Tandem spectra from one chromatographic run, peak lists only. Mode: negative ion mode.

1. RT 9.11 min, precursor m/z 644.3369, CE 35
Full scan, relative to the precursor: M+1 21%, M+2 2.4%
237.1737   84, 255.2128   361, 256.1679   113, 352.1381   88, 370.2563   271, 511.9935   85, 512.8405   145, 513.4969   194, 529.4725   249, 530.4498   281, 610.4124   76, 626.4212   972, 627.4084   999, 628.5292   247

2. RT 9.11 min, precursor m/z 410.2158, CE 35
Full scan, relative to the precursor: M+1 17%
127.0285   316, 145.0865   142, 184.0334   27, 193.1480   42, 220.2016   348, 246.1953   74, 256.1761   252, 264.0703   999, 276.0047   34, 366.2866   83, 374.2516   136, 375.0343   26, 392.2274   274, 400.0527   35

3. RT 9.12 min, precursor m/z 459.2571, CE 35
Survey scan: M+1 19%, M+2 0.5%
202.0755   34, 212.2077   57, 238.1923   195, 239.1687   37, 256.1489   999, 257.2302   253, 424.4062   31, 429.4013   34, 441.3871   148, 442.3015   64

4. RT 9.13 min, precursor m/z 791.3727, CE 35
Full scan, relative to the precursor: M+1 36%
237.1026   96, 255.2105   199, 352.3918   98, 409.3297   156, 517.3553   357, 529.5166   207, 626.4614   748, 683.5181   334, 700.6371   128, 710.5282   152, 727.3879   999, 767.4871   117, 773.4570   390, 774.3657   945

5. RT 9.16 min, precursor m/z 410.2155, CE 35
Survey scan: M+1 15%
126.9284   183, 145.0551   53, 220.1351   441, 221.1152   103, 263.2235   45, 264.2024   999, 367.3257   99, 374.4086   48, 375.0626   30, 392.2433   48, 395.0085   73

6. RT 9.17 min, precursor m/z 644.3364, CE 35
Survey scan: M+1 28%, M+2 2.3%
255.1684   124, 256.1376   93, 370.1642   159, 371.3911   93, 512.4754   118, 513.5594   60, 529.5306   232, 530.4924   140, 599.3552   112, 610.5191   88, 625.8528   70, 626.5837   441, 627.4397   999, 628.4573   170

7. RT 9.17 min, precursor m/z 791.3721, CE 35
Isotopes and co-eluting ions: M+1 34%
255.1097   380, 352.4347   91, 409.1846   208, 517.3973   506, 626.3943   601, 683.5255   332, 710.5692   92, 727.4611   686, 745.3704   158, 759.3078   113, 763.9655   85, 773.6800   826, 774.5391   999, 776.5211   262

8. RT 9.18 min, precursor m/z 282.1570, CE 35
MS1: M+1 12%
107.8953   30, 119.8402   28, 145.0872   999, 204.0172   21, 220.0758   259, 238.1816   142, 264.1775   360

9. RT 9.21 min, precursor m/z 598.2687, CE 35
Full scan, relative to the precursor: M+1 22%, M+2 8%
551.8132   31, 552.4233   999

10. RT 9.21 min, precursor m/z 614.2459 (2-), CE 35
568.3463   999, 578.4786   59

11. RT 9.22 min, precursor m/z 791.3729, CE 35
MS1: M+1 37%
255.1668   310, 409.2422   162, 517.2708   600, 529.2829   239, 626.5802   863, 683.3336   424, 710.3094   252, 717.1541   135, 727.3868   724, 744.7867   225, 745.7921   105, 773.3448   422, 774.3567   999, 776.6057   150

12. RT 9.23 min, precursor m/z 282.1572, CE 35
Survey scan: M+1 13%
108.0336   33, 145.0168   999, 220.2000   168, 238.1938   176, 264.2031   445

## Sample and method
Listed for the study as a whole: food metagenome, blank sample
Instrument: LTQ-FT (Thermo Fisher Scientific)
Run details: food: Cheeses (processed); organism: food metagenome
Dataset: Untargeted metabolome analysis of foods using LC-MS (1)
